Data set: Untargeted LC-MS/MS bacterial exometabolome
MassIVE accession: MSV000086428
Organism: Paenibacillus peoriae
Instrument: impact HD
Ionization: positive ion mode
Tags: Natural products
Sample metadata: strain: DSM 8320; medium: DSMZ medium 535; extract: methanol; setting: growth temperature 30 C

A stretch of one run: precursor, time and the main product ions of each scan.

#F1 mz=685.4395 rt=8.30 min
strong (>30%): 685.439

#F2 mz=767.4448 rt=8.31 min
strong (>30%): 685.439 686.444
medium (5-30%): 102.084 687.446

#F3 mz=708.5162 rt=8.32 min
strong (>30%): 495.262 551.328 552.331 607.391 608.395 663.457 664.461
medium (5-30%): 439.198 496.261 609.399

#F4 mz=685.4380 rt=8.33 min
strong (>30%): 685.438

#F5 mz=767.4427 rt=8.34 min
strong (>30%): 685.437 686.441
medium (5-30%): 102.083 687.444

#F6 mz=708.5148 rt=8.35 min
strong (>30%): 495.259 551.325 552.331 607.390 608.394 663.456 664.457
medium (5-30%): 439.194 496.263 563.463

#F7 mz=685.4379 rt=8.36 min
strong (>30%): 685.438

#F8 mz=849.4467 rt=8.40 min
strong (>30%): 685.438 686.442
medium (5-30%): 687.446
weak (<5%): 104.949 186.966

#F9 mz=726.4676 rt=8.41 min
strong (>30%): 685.438 686.442
medium (5-30%): 687.445

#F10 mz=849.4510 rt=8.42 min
strong (>30%): 685.440 686.443
medium (5-30%): 687.447
weak (<5%): 104.949 186.966

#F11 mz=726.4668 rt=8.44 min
strong (>30%): 685.440 686.444
medium (5-30%): 687.446

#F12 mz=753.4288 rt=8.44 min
strong (>30%): 685.439 686.444
medium (5-30%): 88.064 687.447
weak (<5%): 495.265 551.325 607.397 663.456 688.453

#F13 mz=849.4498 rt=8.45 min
strong (>30%): 685.440 686.443
medium (5-30%): 104.948 687.446
weak (<5%): 186.967

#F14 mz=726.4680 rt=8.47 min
strong (>30%): 685.440 686.443
medium (5-30%): 687.446

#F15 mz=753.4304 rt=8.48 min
strong (>30%): 685.440 686.443
medium (5-30%): 88.065 687.450
weak (<5%): 132.950 209.918 551.330 563.459 607.391 688.437

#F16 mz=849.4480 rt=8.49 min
strong (>30%): 685.438 686.442
medium (5-30%): 687.446
weak (<5%): 104.948 186.964

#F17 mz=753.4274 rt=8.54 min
strong (>30%): 685.439 686.443
medium (5-30%): 88.065 687.440
weak (<5%): 551.329 563.469 577.479 607.392 663.453 664.456

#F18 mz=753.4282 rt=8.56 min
strong (>30%): 685.438 686.440
medium (5-30%): 88.064 551.329 577.471 687.443
weak (<5%): 519.254 607.393 608.395 663.442

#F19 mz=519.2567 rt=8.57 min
strong (>30%): 519.257
medium (5-30%): 517.308 517.374
weak (<5%): 102.968 104.946 123.082 175.006 221.091 291.130 517.469

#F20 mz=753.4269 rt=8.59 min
strong (>30%): 685.440 686.440
medium (5-30%): 88.064 577.477 687.442
weak (<5%): 90.044 132.952 551.328 578.484 607.401

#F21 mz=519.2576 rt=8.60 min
strong (>30%): 519.259
weak (<5%): 104.947 123.003 175.000 207.105 277.119 323.142 437.201 446.393 517.391

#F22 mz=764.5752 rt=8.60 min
strong (>30%): 685.438
medium (5-30%): 100.067 102.084 686.441 687.448
weak (<5%): 104.064 104.950 663.453

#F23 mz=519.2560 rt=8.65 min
strong (>30%): 519.256
medium (5-30%): 517.370
weak (<5%): 104.949 181.051 237.087 351.169 444.380 461.326 517.250 517.457

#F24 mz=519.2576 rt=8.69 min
strong (>30%): 519.258
medium (5-30%): 517.352
weak (<5%): 104.949 181.054 293.115 437.198 446.385 516.444 517.303 517.478

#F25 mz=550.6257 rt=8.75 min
strong (>30%): 550.626
weak (<5%): 137.020 193.051 255.100 267.102 298.334 303.178 326.197 547.366 548.605

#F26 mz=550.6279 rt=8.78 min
strong (>30%): 550.628
weak (<5%): 237.084 298.332 318.903 341.139 349.189 365.148 393.192 547.326 547.375

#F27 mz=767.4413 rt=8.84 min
strong (>30%): 685.439 686.440
medium (5-30%): 102.083 591.496 687.441
weak (<5%): 209.916 423.209 577.485 592.496 765.422

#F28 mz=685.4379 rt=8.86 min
strong (>30%): 685.438

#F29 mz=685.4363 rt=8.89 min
strong (>30%): 685.436

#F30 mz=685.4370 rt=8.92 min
strong (>30%): 685.437

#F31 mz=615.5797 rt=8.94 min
strong (>30%): 615.580
weak (<5%): 179.040 195.071 223.089 255.099 307.139 329.142 559.512 613.335 613.560

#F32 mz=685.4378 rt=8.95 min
strong (>30%): 685.438

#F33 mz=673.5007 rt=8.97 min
strong (>30%): 591.493 592.496
medium (5-30%): 104.949 123.001 181.057 244.102 287.176 309.155 593.503 671.391

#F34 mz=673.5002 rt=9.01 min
strong (>30%): 591.494 592.496
medium (5-30%): 104.948 287.170 311.131 315.209 495.440 517.419 671.367 671.591

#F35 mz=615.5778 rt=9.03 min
strong (>30%): 615.580
weak (<5%): 123.000 176.034 181.054 235.106 251.100 337.146 559.513 613.341 613.552

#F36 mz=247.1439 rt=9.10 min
strong (>30%): 124.046
medium (5-30%): 80.898 82.897 104.952 107.015 125.051 148.050 165.080 184.860
weak (<5%): 186.861

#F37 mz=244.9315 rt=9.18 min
strong (>30%): 124.047
medium (5-30%): 80.898 82.896 83.011 104.950 107.017 148.054 162.963 182.870 184.859

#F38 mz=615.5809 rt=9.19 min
strong (>30%): 615.579
medium (5-30%): 184.857 613.343
weak (<5%): 195.074 228.955 235.967 337.089 366.805 597.875 613.565

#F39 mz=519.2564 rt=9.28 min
strong (>30%): 519.258
medium (5-30%): 184.858
weak (<5%): 80.899 82.896 140.866 185.857 242.823 244.822 256.795 300.785

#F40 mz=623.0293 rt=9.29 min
strong (>30%): 540.004 558.015 623.033
medium (5-30%): 184.858 242.825 393.963 455.981 475.984 477.983 541.007

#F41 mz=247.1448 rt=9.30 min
strong (>30%): 124.047
medium (5-30%): 83.011 107.015 148.052 165.079
weak (<5%): 80.898 104.950 149.056 189.086

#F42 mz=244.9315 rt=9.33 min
strong (>30%): 124.047
medium (5-30%): 80.898 83.012 104.949 107.017 148.051 165.081 184.859
weak (<5%): 82.897

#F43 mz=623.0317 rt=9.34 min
strong (>30%): 228.959
medium (5-30%): 186.966 214.942 254.961 268.980 392.980 477.985 540.003 623.035
weak (<5%): 104.948

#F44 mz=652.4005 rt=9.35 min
strong (>30%): 186.965 254.961 268.979
medium (5-30%): 104.949 172.948 188.940 228.959 240.944 244.933 269.984

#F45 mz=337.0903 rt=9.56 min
strong (>30%): 110.029 244.142
medium (5-30%): 70.013 84.032 104.949 120.040 129.063 130.047 147.078 337.090

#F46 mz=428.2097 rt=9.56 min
strong (>30%): 70.013 110.028 217.093 266.104 269.086 302.128 363.167 380.161 380.662 397.155

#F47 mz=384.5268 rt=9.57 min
strong (>30%): 70.013 101.026 110.029 155.058 235.095 259.116 266.104 315.138 363.166
medium (5-30%): 217.091

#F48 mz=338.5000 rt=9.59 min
strong (>30%): 110.029 147.077 244.144 292.968
medium (5-30%): 120.040 129.064 130.047 217.109 248.130 266.141

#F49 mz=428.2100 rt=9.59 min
strong (>30%): 70.013 101.026 110.029 183.119 217.093 266.105 269.086 302.129 380.163 397.155

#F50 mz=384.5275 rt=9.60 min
strong (>30%): 70.013 101.027 110.028 155.058 217.093 235.097 259.115 266.104 315.138 363.165

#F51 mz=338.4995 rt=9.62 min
strong (>30%): 110.029 129.063 147.077 244.143 292.967
medium (5-30%): 70.013 84.032 130.047 217.108 266.140

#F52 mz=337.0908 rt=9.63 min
strong (>30%): 110.029 244.143
medium (5-30%): 70.013 84.032 98.930 120.040 129.063 130.047 147.077 292.968

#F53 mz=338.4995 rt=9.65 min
strong (>30%): 110.029 147.077 244.144 292.968
medium (5-30%): 70.013 84.032 129.063 130.048 217.108 266.140

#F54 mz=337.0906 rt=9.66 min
strong (>30%): 110.028 244.142
medium (5-30%): 70.012 84.032 120.040 129.063 130.047 147.078 274.956 292.969

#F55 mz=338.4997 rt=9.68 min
strong (>30%): 110.029 147.077 244.143
medium (5-30%): 70.013 84.032 129.063 130.047 217.108 266.140 292.968

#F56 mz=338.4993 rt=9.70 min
strong (>30%): 110.029 244.143
medium (5-30%): 70.013 84.032 129.063 130.047 147.077 217.107 266.141 292.968

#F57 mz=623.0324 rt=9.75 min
strong (>30%): 540.003 623.032
medium (5-30%): 393.960 413.966 415.964 455.979 475.987 477.984 541.003 558.015

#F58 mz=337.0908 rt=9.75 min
strong (>30%): 110.028 244.143
medium (5-30%): 70.013 84.032 120.040 129.063 130.046 147.077 266.141 292.969

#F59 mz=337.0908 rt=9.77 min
strong (>30%): 110.029
medium (5-30%): 70.013 84.032 120.041 129.064 130.048 147.078 217.109 244.143 292.968

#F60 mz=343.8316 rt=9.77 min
strong (>30%): 70.013 110.029
medium (5-30%): 84.032 120.039 129.064 147.078 217.108 240.102 244.143 341.169
